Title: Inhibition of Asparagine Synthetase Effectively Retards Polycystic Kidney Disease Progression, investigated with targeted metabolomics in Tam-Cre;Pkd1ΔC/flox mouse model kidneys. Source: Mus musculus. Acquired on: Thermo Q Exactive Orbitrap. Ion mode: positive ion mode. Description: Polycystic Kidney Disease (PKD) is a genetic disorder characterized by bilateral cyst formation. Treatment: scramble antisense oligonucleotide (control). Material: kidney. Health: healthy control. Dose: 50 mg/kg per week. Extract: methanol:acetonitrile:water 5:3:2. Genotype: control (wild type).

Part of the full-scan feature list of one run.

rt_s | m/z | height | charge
40 | 101.096 | 1.4e5 | -
41 | 542.068 | 1.7e6 | -
41 | 395.069 | 1.1e6 | -
41 | 789.131 | 9.9e5 | -
41 | 138.055 | 7.7e5 | -
41 | 80.049 | 5.6e5 | -
41 | 631.150 | 2.9e5 | -
41 | 297.082 | 2.5e5 | -
41 | 143.082 | 2.2e5 | -
41 | 277.212 | 1.8e6 | -
41 | 159.051 | 9.6e5 | -
41 | 370.052 | 8.1e5 | -
41 | 73.791 | 6.5e5 | -
41 | 386.026 | 3.4e5 | -
41 | 141.066 | 3.2e5 | -
41 | 655.154 | 2.4e6 | -
41 | 346.047 | 1.1e6 | -
41 | 371.604 | 1.1e6 | -
41 | 349.067 | 7.4e5 | -
41 | 229.118 | 5.9e5 | -
41 | 175.108 | 5.8e5 | -
41 | 605.173 | 5.6e5 | -
41 | 286.140 | 5.1e5 | -
41 | 144.102 | 4.7e5 | -
41 | 531.136 | 2.7e5 | -
41 | 136.060 | 1.9e5 | -
41 | 97.028 | 1.9e5 | -
42 | 364.065 | 2.6e6 | 1
42 | 72.081 | 2.4e6 | -
42 | 102.128 | 2.3e6 | -
42 | 229.155 | 2.2e6 | -
42 | 192.159 | 2.2e6 | -
42 | 330.073 | 2.1e6 | 1
42 | 153.041 | 2.0e6 | -
42 | 385.129 | 1.9e6 | -
42 | 290.160 | 1.9e6 | -
42 | 277.103 | 1.8e6 | -
42 | 437.134 | 1.7e6 | 1
42 | 276.144 | 1.7e6 | -
42 | 130.086 | 1.7e6 | -
42 | 251.070 | 1.6e6 | -
42 | 192.032 | 1.5e6 | -
42 | 290.135 | 1.4e6 | -
42 | 433.106 | 1.4e6 | -
42 | 349.117 | 1.3e6 | -
42 | 233.059 | 1.3e6 | -
42 | 148.043 | 1.2e6 | -
42 | 133.061 | 1.2e6 | -
42 | 246.091 | 1.2e6 | -
42 | 284.099 | 1.1e6 | -
42 | 298.097 | 1.1e6 | -
42 | 77.023 | 1.0e6 | -
42 | 165.055 | 1.0e6 | -
42 | 343.161 | 1.0e6 | -
42 | 189.123 | 9.9e5 | -
42 | 261.144 | 9.4e5 | -
42 | 120.081 | 9.2e5 | -
42 | 320.091 | 8.6e5 | -
42 | 145.050 | 8.5e5 | -
42 | 146.092 | 8.2e5 | -
42 | 167.090 | 8.2e5 | -
42 | 178.134 | 8.1e5 | -
42 | 262.128 | 8.0e5 | -
42 | 291.163 | 7.9e5 | -
42 | 101.060 | 7.5e5 | -
42 | 170.065 | 7.5e5 | -
42 | 297.144 | 7.5e5 | -
42 | 219.097 | 7.4e5 | -
42 | 112.112 | 7.3e5 | -
42 | 656.138 | 7.3e5 | -
42 | 565.194 | 7.0e5 | -
42 | 247.129 | 7.0e5 | -
42 | 362.010 | 7.0e5 | -
42 | 260.149 | 6.9e5 | -
42 | 113.035 | 6.9e5 | -
42 | 241.155 | 6.7e5 | -
42 | 136.062 | 6.6e5 | -
42 | 158.118 | 6.5e5 | -
42 | 115.050 | 6.4e5 | -
42 | 169.036 | 6.3e5 | -
42 | 166.072 | 6.2e5 | -
42 | 203.139 | 6.2e5 | -
42 | 161.130 | 6.1e5 | -
42 | 76.021 | 5.7e5 | -
42 | 139.050 | 5.7e5 | -
42 | 111.020 | 5.6e5 | -
42 | 245.077 | 5.3e5 | -
42 | 276.181 | 5.1e5 | -
42 | 470.144 | 5.1e5 | -
42 | 738.174 | 5.1e5 | -
42 | 338.101 | 4.9e5 | -
42 | 219.134 | 4.9e5 | -
42 | 202.180 | 4.6e5 | -
42 | 188.115 | 4.6e5 | -
42 | 260.160 | 4.5e5 | -
42 | 362.086 | 4.4e5 | -
42 | 278.572 | 4.3e5 | -
42 | 88.022 | 4.1e5 | -
42 | 246.145 | 3.8e5 | -
42 | 245.059 | 3.7e5 | -
42 | 491.157 | 3.5e5 | -
42 | 306.155 | 3.5e5 | -
42 | 282.119 | 3.4e5 | -
42 | 144.065 | 2.9e5 | -
42 | 198.089 | 2.9e5 | -
42 | 122.027 | 2.9e5 | -
42 | 106.050 | 2.8e5 | -
42 | 369.591 | 2.8e5 | -
42 | 217.155 | 2.6e5 | -
42 | 523.147 | 2.5e5 | -
42 | 187.108 | 2.4e5 | -
42 | 814.771 | 2.4e5 | -
42 | 372.106 | 2.2e5 | -
42 | 124.039 | 1.8e5 | -
42 | 449.110 | 1.7e5 | -
42 | 260.197 | 1.4e5 | -
42 | 283.263 | 1.3e5 | -
42 | 359.017 | 1.3e5 | -
42 | 217.105 | 1.8e6 | -
42 | 205.097 | 1.2e6 | -
42 | 76.039 | 9.3e5 | -
42 | 195.123 | 9.2e5 | -
42 | 188.071 | 8.9e5 | -
42 | 260.106 | 6.7e5 | -
42 | 334.043 | 6.2e5 | -
42 | 261.058 | 5.7e5 | -
42 | 146.027 | 5.1e5 | -
42 | 359.521 | 4.7e5 | -
42 | 90.008 | 4.2e5 | -
42 | 233.078 | 3.8e5 | -
42 | 222.012 | 3.0e5 | -
42 | 231.170 | 2.7e5 | -
42 | 267.134 | 2.6e5 | -
42 | 459.987 | 2.5e5 | -
42 | 474.069 | 2.3e5 | -
42 | 487.025 | 2.1e5 | -
42 | 146.081 | 1.1e5 | -
42 | 113.964 | 2.2e6 | -
42 | 177.032 | 2.0e6 | -
42 | 261.131 | 1.5e6 | -
42 | 154.990 | 1.3e6 | -
42 | 99.512 | 1.2e6 | -
42 | 239.149 | 1.2e6 | -
42 | 140.506 | 8.1e5 | -
42 | 172.977 | 7.8e5 | -
42 | 105.520 | 7.3e5 | -
42 | 156.518 | 7.1e5 | -
42 | 127.979 | 6.9e5 | -
42 | 97.515 | 6.4e5 | -
42 | 118.528 | 5.7e5 | -
42 | 90.526 | 5.5e5 | -
42 | 100.510 | 5.3e5 | -
42 | 112.018 | 4.8e5 | -
42 | 275.110 | 4.4e5 | -
42 | 145.990 | 3.9e5 | -
42 | 343.211 | 3.0e5 | -
42 | 90.507 | 2.8e5 | -
42 | 139.963 | 2.7e5 | -
42 | 180.990 | 2.4e5 | -
42 | 169.990 | 2.2e5 | -
42 | 255.232 | 1.5e5 | -
42 | 158.081 | 1.2e5 | -
42 | 234.957 | 1.3e6 | -
42 | 193.930 | 1.2e6 | -
42 | 131.501 | 1.1e6 | -
42 | 173.021 | 9.0e5 | -
42 | 211.941 | 5.8e5 | -
42 | 291.907 | 4.7e5 | -
42 | 112.528 | 3.8e5 | -
42 | 87.004 | 3.4e5 | -
42 | 205.507 | 3.3e5 | -
42 | 318.945 | 3.0e5 | -
42 | 159.025 | 2.9e5 | -
42 | 332.967 | 2.3e5 | -
42 | 277.918 | 2.2e5 | -
42 | 88.509 | 2.2e5 | -
42 | 410.006 | 2.1e5 | -
42 | 535.021 | 1.6e5 | -
42 | 68.994 | 1.4e5 | -
42 | 441.176 | 1.3e5 | -
42 | 304.956 | 1.0e5 | -
43 | 249.156 | 6.0e5 | -
43 | 212.043 | 5.0e5 | -
43 | 220.118 | 5.0e5 | -
43 | 247.058 | 1.9e5 | -
43 | 206.100 | 1.3e5 | -
43 | 402.933 | 1.3e5 | -
43 | 507.983 | 7.7e4 | -
43 | 235.165 | 1.5e6 | 1
43 | 84.045 | 5.5e5 | -
43 | 74.096 | 2.7e5 | -
43 | 195.003 | 1.9e5 | -
43 | 256.944 | 1.7e5 | -
43 | 275.053 | 1.6e5 | -
43 | 298.036 | 1.5e5 | -
43 | 140.011 | 1.4e5 | -
43 | 129.055 | 1.1e5 | -
43 | 350.003 | 1.0e5 | -
43 | 147.065 | 7.8e4 | -
43 | 143.034 | 1.5e5 | -
